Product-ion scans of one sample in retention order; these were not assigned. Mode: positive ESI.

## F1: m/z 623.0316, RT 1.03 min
623.0326 100
540.0071 100
558.0185 35
477.9890 34
393.9715 23
475.9948 23
455.9876 20
415.9731 14
413.9780 13
331.9542 12
541.0093 10
351.9595 9
289.9441 7
559.0194 5
333.9497 4
373.9641 4
457.9824 4
291.9376 4

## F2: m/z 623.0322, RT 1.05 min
540.0057 100
623.0314 90
477.9883 38
558.0164 33
475.9934 22
393.9704 22
455.9873 21
413.9774 15
415.9723 13
331.9533 12
541.0087 12
351.9594 10
289.9432 7
457.9829 7
478.9872 5
395.9648 4
290.9271 4
353.9565 4

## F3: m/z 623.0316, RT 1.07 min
540.0051 100
623.0311 89
477.9887 42
558.0155 34
393.9704 25
475.9937 24
455.9877 21
413.9770 16
415.9720 14
331.9537 13
541.0089 11
289.9433 8
351.9593 8
457.9825 7
478.9865 6
333.9493 5
353.9560 5
373.9641 5

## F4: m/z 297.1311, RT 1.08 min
297.1308 100
136.0744 19
139.0579 11
169.1040 10
115.0539 9
149.0627 9
170.0106 8
177.0639 8
136.0533 8
237.0685 7
223.0381 7
179.1099 7
120.0754 7
168.0614 7
251.1265 7
182.0518 7
233.9940 7
220.1330 7

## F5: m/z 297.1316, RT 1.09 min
297.1308 100
119.0846 13
166.0856 13
123.0799 12
279.1303 10
161.0966 10
246.0420 9
103.0579 9
136.0729 9
120.0877 8
147.1115 8
221.0779 8
147.0461 7
280.1249 7
262.0969 6
265.0664 6
122.0861 6
190.0883 6

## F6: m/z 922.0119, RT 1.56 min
922.0073 100
297.1310 18
195.1380 7
317.0914 6
341.1545 6
378.1757 6
588.1126 5
759.1363 5
339.1343 5
561.1610 5
262.0300 5
253.1358 5
666.2098 5
256.1178 5
622.1932 5

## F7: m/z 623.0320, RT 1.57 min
540.0063 100
623.0325 96
477.9902 42
558.0169 34
393.9703 25
475.9938 23
455.9874 19
413.9783 17
415.9734 15
331.9537 14
541.0104 11
351.9599 11
289.9424 7
457.9828 6
353.9568 5
333.9486 5
478.9893 5
329.9561 4

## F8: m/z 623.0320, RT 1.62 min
540.0057 100
623.0319 92
477.9897 38
558.0168 35
475.9936 25
393.9701 23
455.9886 21
413.9760 17
415.9726 15
541.0090 11
331.9531 11
351.9596 10
289.9417 8
457.9844 6
559.0190 5
353.9566 5
287.9489 5
478.9895 5

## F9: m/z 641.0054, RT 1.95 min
602.0230 100
452.0859 49
268.1172 31
480.9990 26
327.1243 25
248.9861 25
363.0831 25
235.0938 24
310.1891 24
365.1731 23
369.1533 23
249.0703 21
455.0893 21
498.0439 21
381.1075 20
523.0981 20
297.1241 20
533.1619 19

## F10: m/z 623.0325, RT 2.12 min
540.0062 100
623.0322 96
477.9901 44
558.0161 39
475.9937 27
393.9713 26
455.9867 24
415.9724 16
413.9774 16
331.9541 13
541.0086 13
351.9594 10
289.9432 8
457.9827 7
333.9505 6
353.9564 5
478.9873 5
373.9642 5

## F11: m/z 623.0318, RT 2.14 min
540.0068 100
623.0325 99
477.9892 41
558.0163 38
393.9707 25
475.9947 25
455.9884 21
413.9777 16
415.9727 14
541.0086 13
331.9529 13
351.9608 8
289.9437 8
457.9828 6
329.9579 5
353.9566 5
373.9647 5
291.9383 5

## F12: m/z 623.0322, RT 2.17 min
540.0065 100
623.0325 88
477.9902 38
558.0168 33
475.9933 24
393.9702 21
455.9879 19
413.9774 16
415.9722 14
331.9537 12
541.0091 11
457.9838 8
289.9427 8
351.9599 7
478.9831 5
353.9568 5
269.9358 4
287.9464 4

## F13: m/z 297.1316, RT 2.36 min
297.1292 100
279.1236 29
295.1147 22
95.0865 22
205.0485 21
195.1470 13
214.0954 13
107.0842 11
280.0615 11
133.0634 11
147.0777 11
235.1459 11
146.0604 11
281.1306 11
193.1429 10
279.1797 10
267.1147 10
295.1769 10

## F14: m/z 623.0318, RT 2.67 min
540.0059 100
623.0314 93
477.9888 40
558.0175 34
393.9702 22
475.9920 22
455.9872 21
415.9718 14
413.9778 13
541.0088 13
331.9524 12
351.9595 9
289.9424 7
457.9819 6
353.9553 5
478.9897 5
559.0214 5
125.9916 5

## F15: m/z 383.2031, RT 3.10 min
381.1902 100
383.2040 61
381.1511 19
365.1950 15
367.1736 12
135.0791 12
109.0659 8
133.0983 7
152.0670 6
364.1474 6
161.1348 6
227.1461 5
119.0848 5
208.0700 5
123.0417 5
201.0954 5
157.1002 5
159.0869 5

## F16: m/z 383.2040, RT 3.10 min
381.1876 100
383.2024 78
365.1917 26
121.0666 14
365.1612 11
183.1150 10
255.1327 10
135.0786 10
95.0521 10
337.1640 9
195.1180 9
366.2008 8
271.1315 8
241.1203 8
251.1548 8
204.1070 7
253.1299 7
221.1116 7

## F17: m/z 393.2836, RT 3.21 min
149.0228 100
133.0986 88
107.0862 87
163.0742 85
121.1018 82
120.0794 78
161.1344 72
321.1727 69
187.1111 64
177.0897 61
270.9696 57
95.0508 56
147.1185 56
119.0866 52
145.0987 52
123.0821 49
149.1312 49
177.1654 46

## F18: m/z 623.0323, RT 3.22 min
540.0055 100
623.0311 97
477.9897 40
558.0162 33
393.9714 25
475.9935 23
455.9876 19
415.9735 16
413.9767 14
331.9539 13
541.0081 11
351.9599 9
289.9435 7
457.9835 6
478.9860 5
287.9489 5
329.9578 5
269.9384 5

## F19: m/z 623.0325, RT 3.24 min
540.0061 100
623.0319 93
477.9886 42
558.0170 34
393.9705 26
475.9934 25
455.9882 23
415.9731 16
413.9758 15
541.0087 14
331.9532 12
351.9604 8
289.9427 7
373.9642 7
457.9832 6
353.9570 5
287.9491 5
333.9487 5

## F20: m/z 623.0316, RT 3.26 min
540.0055 100
623.0317 92
477.9890 39
558.0165 36
475.9932 25
393.9708 22
455.9868 20
415.9717 15
413.9759 15
541.0098 12
331.9538 11
351.9595 8
457.9839 7
289.9421 6
290.9286 5
395.9671 5
559.0192 5
291.9389 5

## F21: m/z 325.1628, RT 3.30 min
325.1588 100
323.1460 40
281.1711 29
137.0944 27
159.1165 27
105.0686 27
183.1148 22
157.1057 22
307.1532 21
262.1028 21
323.1787 20
171.1196 20
106.0748 19
237.0911 19
145.1026 18
109.1004 18
191.0984 17
242.1880 17

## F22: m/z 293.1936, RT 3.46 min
230.1054 100
248.1170 90
257.1169 29
212.0971 16
231.1098 13
275.1250 8
249.1202 7
211.1288 6
137.1323 6
271.1308 6
194.0835 6
258.1179 5
239.1048 5
120.0800 4
193.0922 4
147.0807 4
193.1212 4
232.1178 3

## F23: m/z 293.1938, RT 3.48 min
230.1064 100
248.1163 94
257.1158 31
212.0951 18
249.1227 11
194.0854 9
231.1078 9
275.1273 7
156.1366 6
239.1065 6
258.1208 6
193.0773 5
193.1263 5
211.1290 4
253.1239 3
137.1336 3
175.0649 3
280.1388 3

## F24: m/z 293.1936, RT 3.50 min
248.1177 100
230.1073 57
257.1150 31
212.0956 12
249.1161 8
194.0855 7
109.1039 6
211.1262 5
205.0852 5
158.0515 4
207.0900 4
124.0853 4
231.1082 4
262.0895 4
277.1107 4
131.0835 4
149.0941 3
176.0603 3

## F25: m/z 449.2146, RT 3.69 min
449.2143 100
447.1957 35
433.2197 26
151.0760 26
221.1251 26
147.1140 22
187.1108 21
185.1346 21
205.1235 19
159.1180 19
173.1311 18
447.2384 18
169.1047 18
273.1479 17
341.2040 16
387.1740 15
413.2691 15
173.0913 15

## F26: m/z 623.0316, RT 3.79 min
540.0063 100
623.0309 99
477.9893 37
558.0176 34
393.9712 24
475.9951 24
455.9868 20
413.9767 15
415.9721 14
541.0079 12
331.9535 11
351.9592 9
289.9433 7
457.9829 6
333.9477 5
395.9661 5
352.9441 5
353.9573 4

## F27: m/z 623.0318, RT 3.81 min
540.0061 100
623.0310 100
477.9898 39
558.0166 32
475.9933 24
393.9711 23
455.9879 18
413.9773 16
415.9727 13
541.0082 12
351.9597 10
331.9551 10
457.9827 7
289.9441 7
353.9539 5
478.9864 5
290.9282 4
291.9382 4

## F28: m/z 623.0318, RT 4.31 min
540.0052 100
623.0314 88
477.9889 39
558.0162 34
393.9698 24
475.9926 23
455.9878 19
415.9721 14
331.9536 12
413.9762 12
541.0075 12
351.9600 9
289.9441 7
457.9847 6
478.9865 5
353.9552 5
559.0175 5
373.9648 4

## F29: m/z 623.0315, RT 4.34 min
540.0046 100
623.0306 92
477.9885 40
558.0165 33
475.9938 23
455.9869 23
393.9713 20
413.9760 15
415.9712 14
331.9535 13
351.9598 10
541.0088 10
457.9828 6
289.9442 6
291.9397 4
287.9479 4
353.9562 4
559.0179 4

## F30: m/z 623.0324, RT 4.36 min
540.0061 100
623.0316 96
477.9892 41
558.0172 35
475.9935 28
393.9707 25
455.9869 22
413.9771 15
415.9736 13
541.0093 13
331.9543 13
351.9588 9
289.9436 7
457.9846 6
478.9896 5
395.9654 5
291.9391 5
287.9482 5

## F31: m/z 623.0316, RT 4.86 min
540.0060 100
623.0320 91
477.9899 40
558.0165 33
393.9705 23
475.9930 22
455.9873 18
415.9707 15
413.9757 13
541.0070 13
331.9538 12
351.9598 10
457.9828 7
289.9436 7
373.9642 6
353.9556 5
559.0195 5
329.9579 5

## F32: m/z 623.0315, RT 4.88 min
540.0056 100
623.0309 91
477.9894 41
558.0155 30
475.9929 21
393.9709 21
455.9871 18
413.9764 14
415.9724 13
541.0087 11
331.9530 11
351.9618 9
457.9840 6
289.9424 6
269.9384 5
287.9474 4
311.9473 4
291.9394 4

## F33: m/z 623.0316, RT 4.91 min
540.0048 100
623.0312 99
477.9890 41
558.0162 37
475.9933 24
393.9695 21
455.9885 20
413.9764 14
415.9717 13
331.9550 12
541.0093 10
351.9594 10
457.9848 7
289.9422 6
373.9666 5
333.9492 5
290.9266 5
353.9534 4

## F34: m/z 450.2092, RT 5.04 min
188.1429 100
390.1881 78
450.2101 78
330.1632 48
105.0709 35
270.1445 24
391.1880 18
189.1441 15
147.1158 10
173.1291 10
201.1306 10
145.1043 10
132.0777 9
187.1480 9
183.1239 8
121.0980 8
255.1780 8
211.1443 8

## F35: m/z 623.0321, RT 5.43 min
540.0062 100
623.0324 87
477.9900 40
558.0173 32
393.9707 24
455.9869 20
475.9926 20
415.9730 15
413.9760 14
562.2623 12
331.9545 12
541.0106 12
240.1751 10
351.9594 10
289.9446 7
457.9851 7
329.9579 5
502.2401 5

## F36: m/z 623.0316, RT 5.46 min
540.0055 100
623.0314 85
477.9892 36
558.0164 31
393.9703 23
475.9938 23
455.9866 20
413.9767 17
415.9722 16
541.0097 13
331.9543 12
351.9591 10
562.2618 9
457.9840 7
289.9427 7
240.1755 7
287.9486 5
353.9556 5

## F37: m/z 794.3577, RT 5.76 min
794.3531 100
734.3383 43
292.2061 22
735.3322 17
674.3130 15
554.2655 9
352.2265 8
675.3071 6
555.2760 5
736.3424 5
176.1455 5
615.2980 5
210.1427 5
614.2892 5
169.0963 4
266.2466 4
370.2401 4
197.1245 4

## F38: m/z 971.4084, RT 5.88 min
971.4068 100
911.3906 22
912.3849 18
409.2385 16
851.3676 10
153.0695 10
113.0614 7
455.2429 7
596.7389 6
205.1206 6
167.0885 6
969.5557 6
457.2472 6
134.0606 6
157.0958 6
289.1173 6
331.1818 6
593.3672 6

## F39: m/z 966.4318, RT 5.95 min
966.4327 100
906.4034 31
907.3997 10
404.2492 5
344.2366 5
359.0327 5
908.3949 4
465.2802 4
261.1613 4
787.3734 4
846.3826 4
135.1148 4
847.3920 4
242.1331 4
299.0601 3
911.3992 3
786.3494 3
355.0687 3

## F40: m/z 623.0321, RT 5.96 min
540.0062 100
623.0315 93
477.9899 39
558.0173 33
475.9934 24
455.9867 22
393.9705 22
415.9732 16
413.9767 16
331.9541 15
541.0099 12
351.9597 10
289.9441 7
329.9587 6
457.9834 6
333.9507 5
478.9858 5
395.9660 5

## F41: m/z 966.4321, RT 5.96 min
966.4301 100
906.4131 24
907.4109 13
344.2372 6
846.3926 6
239.0975 5
404.2628 4
349.2169 3
362.2596 3
667.3483 3
526.3013 3
666.3219 3
786.3593 3
464.2782 3
169.0990 3
465.2791 3
154.0764 3
173.1100 2

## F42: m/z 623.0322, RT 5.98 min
623.0317 100
540.0060 92
477.9894 33
558.0167 31
475.9948 20
393.9710 20
455.9868 19
415.9711 13
413.9777 12
541.0114 11
331.9545 8
351.9599 7
289.9444 7
457.9819 5
478.9869 4
353.9537 4
373.9679 4
287.9480 4

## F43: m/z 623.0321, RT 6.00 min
540.0056 100
623.0308 91
477.9901 39
558.0170 32
475.9948 25
455.9868 25
393.9710 23
413.9772 18
415.9722 14
331.9535 12
541.0092 11
351.9616 9
478.9888 7
289.9444 7
457.9843 7
353.9560 6
290.9275 6
269.9367 6

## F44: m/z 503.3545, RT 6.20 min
503.3538 100
213.0884 3
149.1328 3
130.0717 3
133.1004 3
177.1620 3
247.0871 2
132.9873 2
255.1186 2
199.1235 2
175.1447 2
189.0926 2
207.1437 2
239.0948 2
128.0648 2
116.9947 2
179.1067 2
264.1264 2

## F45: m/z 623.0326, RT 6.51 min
540.0067 100
623.0319 87
477.9899 39
558.0172 35
393.9712 25
475.9926 23
455.9878 20
413.9767 16
415.9721 15
331.9553 13
541.0090 11
351.9604 10
457.9817 8
289.9438 8
353.9567 6
478.9913 5
373.9677 5
333.9500 5

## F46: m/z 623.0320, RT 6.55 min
540.0059 100
623.0320 98
477.9893 39
558.0159 34
393.9706 25
475.9940 22
455.9870 18
413.9766 15
415.9729 13
331.9543 13
541.0086 12
351.9607 11
289.9429 8
457.9841 7
478.9913 5
290.9274 5
395.9682 5
373.9670 5

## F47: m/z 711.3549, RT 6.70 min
217.1232 100
711.3557 40
235.1365 19
277.1430 17
155.0719 17
218.1274 16
539.2150 16
189.0949 13
457.2040 13
651.3240 11
173.1342 11
171.1178 10
355.1735 9
295.1590 9
479.1840 9
278.1479 8
199.1129 7
205.1218 7

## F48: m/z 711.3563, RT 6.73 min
217.1227 100
711.3546 34
189.0887 16
155.0714 11
173.0979 11
171.1168 10
218.1252 9
189.1261 9
539.2031 9
337.1652 8
235.1330 7
145.1043 7
277.1431 6
295.1539 6
651.3328 6
253.1422 6
199.1109 6
143.0868 5

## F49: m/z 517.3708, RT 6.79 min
517.3697 100
197.1329 16
185.1338 14
243.1706 11
131.0857 11
120.0995 11
175.1483 10
147.1167 10
281.2330 10
213.1686 10
161.1302 10
255.2184 9
175.0737 9
200.1000 9
229.1622 9
498.3520 8
515.2922 8
193.0462 8

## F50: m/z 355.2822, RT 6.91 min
355.2815 100
182.1145 10
293.2137 8
294.2148 6
135.1172 6
245.2422 6
105.0346 5
148.0821 5
99.0609 5
224.1269 5
160.1100 5
231.0517 5
235.1230 5
151.0695 4
119.0864 4
186.1375 4
95.0880 4
127.0394 4

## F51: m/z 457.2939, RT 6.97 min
457.2908 100
190.1206 13
226.1450 7
162.1250 7
135.1201 5
455.2859 4
147.1136 4
191.1430 4
208.1326 4
133.1044 4
181.1212 4
191.1214 3
161.1252 3
149.0953 3
201.1641 3
149.1308 3
255.1773 3
135.0821 3

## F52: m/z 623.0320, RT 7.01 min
623.0315 100
540.0065 94
606.2697 39
477.9879 37
558.0170 29
475.9940 22
393.9704 19
455.9879 16
413.9751 14
546.2502 13
530.2544 13
607.2728 12
541.0087 12
415.9731 12
331.9538 12
547.2554 11
351.9589 9
501.2297 8

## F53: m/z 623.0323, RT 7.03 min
540.0056 100
623.0317 89
477.9891 40
558.0171 38
393.9705 27
475.9940 24
455.9878 18
413.9757 15
415.9738 13
351.9599 12
331.9532 11
541.0095 10
606.2695 8
289.9438 8
353.9555 6
457.9841 6
395.9672 6
291.9386 5

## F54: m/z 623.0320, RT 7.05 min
540.0059 100
623.0327 90
477.9892 39
558.0170 38
393.9713 24
475.9940 23
455.9881 21
415.9721 15
413.9776 15
541.0114 12
331.9527 11
351.9605 9
457.9827 8
289.9431 6
269.9359 6
478.9909 5
291.9399 5
353.9545 5

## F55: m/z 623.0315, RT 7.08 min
540.0060 100
623.0315 98
477.9895 33
558.0158 30
393.9695 19
475.9935 19
455.9876 18
415.9741 13
413.9768 12
541.0078 10
331.9558 8
351.9584 7
457.9836 6
289.9437 6
291.9376 4
269.9363 4
353.9552 4
329.9561 4

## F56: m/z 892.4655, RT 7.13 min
892.4673 100
832.4512 22
338.2138 17
356.2189 11
398.2285 11
225.0443 9
458.2418 7
209.1346 7
184.0771 7
399.2356 7
275.0828 6
549.2701 6
292.2088 5
167.0587 5
339.2100 5
382.2436 5
143.0818 5
833.4300 5

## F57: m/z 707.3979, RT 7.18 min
707.3952 100
189.1663 12
519.3879 11
184.0735 11
115.0757 9
109.1042 9
168.1073 8
279.1174 8
365.1407 8
97.0629 8
165.0549 8
133.1028 8
168.0660 7
251.1596 7
125.0937 7
359.1380 7
705.5142 7
173.1325 7

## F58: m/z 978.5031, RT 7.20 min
978.5066 100
364.2227 23
918.4896 17
299.0605 10
249.1850 9
424.2507 9
167.0548 8
165.0925 8
318.2231 8
919.4738 8
225.0436 8
365.2324 7
481.3322 7
239.0903 7
320.2350 7
415.0477 7
442.2597 7
858.4415 6

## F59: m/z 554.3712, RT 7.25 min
554.3731 100
389.2622 26
552.3358 19
340.3193 18
447.2950 16
233.1715 15
497.2772 15
117.0904 14
505.3350 12
175.1367 10
123.1194 10
371.2440 10
331.2099 9
552.4979 8
133.1003 8
506.3350 7
511.3446 7
387.2289 7

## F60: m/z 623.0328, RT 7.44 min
623.0331 100
540.0063 94
477.9900 37
558.0160 33
393.9709 24
455.9860 20
475.9937 19
413.9759 15
415.9717 13
331.9533 11
541.0114 11
351.9608 7
289.9435 7
457.9822 7
478.9892 5
559.0162 4
287.9484 4
621.3605 4

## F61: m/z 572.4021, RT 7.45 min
447.2935 100
389.2474 83
117.0906 53
505.3297 52
563.3737 48
266.1400 43
448.2955 36
313.1971 33
175.1320 33
233.1710 25
371.2369 22
358.2104 18
390.2549 17
331.2110 15
510.3679 14
291.2213 14
445.2777 12
187.1459 12

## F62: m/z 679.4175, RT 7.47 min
679.4176 100
267.1233 2
379.2503 2
184.0717 1
325.1858 1
268.1267 1
219.1727 1
203.1749 1
269.1288 1
251.1230 1
621.3677 1
677.4234 1
109.1053 1
345.2186 1
528.3083 1
201.1708 1
401.2283 1
163.1133 1

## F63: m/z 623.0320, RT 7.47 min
623.0325 100
540.0059 92
477.9906 35
558.0179 29
475.9936 22
455.9863 20
393.9717 19
413.9763 15
415.9712 14
331.9547 11
541.0101 11
457.9835 7
351.9584 7
289.9452 6
478.9872 5
353.9570 5
573.2120 5
395.9656 4

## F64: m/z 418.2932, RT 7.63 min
418.2915 100
306.1669 16
119.0866 7
233.1504 6
163.1143 5
416.2772 5
304.1533 4
97.1050 4
175.1474 4
145.0993 4
151.1538 3
156.0935 3
165.1106 3
123.1153 3
269.2356 3
148.0848 3
172.1281 3
249.0950 3

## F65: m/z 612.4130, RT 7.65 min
612.4148 100
389.2532 34
447.2877 31
117.0905 28
505.3380 23
610.2698 17
175.1354 14
233.1742 12
280.1598 11
255.1518 10
561.3633 10
609.2690 10
609.4183 9
371.2430 8
563.3743 8
390.2531 7
313.2005 6
506.3465 6

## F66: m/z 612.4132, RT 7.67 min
612.4131 100
389.2513 33
447.2950 28
609.2626 28
610.2626 25
175.1345 23
505.3311 18
95.0864 14
331.2132 13
332.2123 13
233.1788 12
117.0918 12
118.0981 10
197.1144 10
506.3353 9
445.2872 8
321.1863 8
371.2424 8

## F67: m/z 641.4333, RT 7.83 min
641.4301 100
505.3382 50
447.2915 43
389.2522 31
175.1330 29
331.2118 26
313.2031 24
423.2814 23
233.1757 22
311.1662 22
506.3292 19
117.0926 17
157.1218 16
390.2584 16
535.4183 16
251.1409 15
381.2754 13
563.3750 13

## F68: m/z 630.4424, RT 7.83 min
389.2501 100
447.2924 85
505.3347 66
233.1751 54
117.0897 51
563.3802 44
175.1328 43
331.2095 42
313.1953 37
621.4223 33
390.2540 31
291.2216 29
448.2980 28
572.3871 24
308.1517 22
242.0990 20
115.0756 18
215.1634 17

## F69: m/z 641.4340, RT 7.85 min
641.4344 100
389.2459 31
447.2914 26
423.2827 22
505.3359 20
175.1353 19
563.3784 19
117.0924 17
621.4227 17
233.1749 16
251.1402 14
331.2112 14
506.3408 12
363.2596 10
381.2673 10
503.3197 8
157.1238 8
186.1234 8

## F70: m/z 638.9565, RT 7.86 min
636.2876 100
447.2945 69
175.1323 63
389.2482 60
505.3389 49
635.2882 39
233.1740 39
637.2902 36
621.4208 25
363.2601 21
636.4071 20
563.3691 18
637.4025 17
448.3002 16
117.0891 15
564.3811 15
313.1993 14
550.2512 14

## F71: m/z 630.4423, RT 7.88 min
447.2906 100
389.2497 98
117.0918 75
505.3339 68
175.1354 63
563.3698 49
387.2281 46
390.2525 46
309.1301 45
233.1754 44
522.4138 43
448.2939 41
621.4157 35
308.1486 30
371.2441 29
429.2798 27
520.2955 27
628.4158 26

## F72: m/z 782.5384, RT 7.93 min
184.0718 100
782.5419 57
201.0367 47
203.0515 42
390.2978 36
202.0431 24
185.0424 23
404.3107 20
330.1501 15
320.2583 15
612.3654 14
779.4563 14
221.0754 14
554.3218 13
313.1232 13
764.5326 13
582.3530 12
583.3743 11

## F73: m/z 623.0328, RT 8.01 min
540.0062 100
623.0319 94
477.9889 45
558.0168 34
393.9698 26
455.9860 20
475.9944 18
413.9760 17
415.9734 15
541.0143 15
331.9548 10
289.9450 8
351.9570 8
457.9844 7
353.9587 7
290.9292 6
395.9648 6
292.9246 5

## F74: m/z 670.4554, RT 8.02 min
670.4542 100
622.0306 57
505.3380 43
389.2499 38
447.2904 34
175.1326 32
568.4238 25
623.0292 24
233.1762 21
621.4185 21
331.2071 19
563.3767 17
390.2581 17
456.2967 16
291.2147 15
452.2962 14
506.3435 14
117.0905 14

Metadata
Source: Atta texana
Mass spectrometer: maXis
This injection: method: C18 reversed phase LC, maXis Q-TOF, ESI positive; material: fungus garden; extract: dichloromethane-methanol (2:1); setting: fungus garden layer C
Project: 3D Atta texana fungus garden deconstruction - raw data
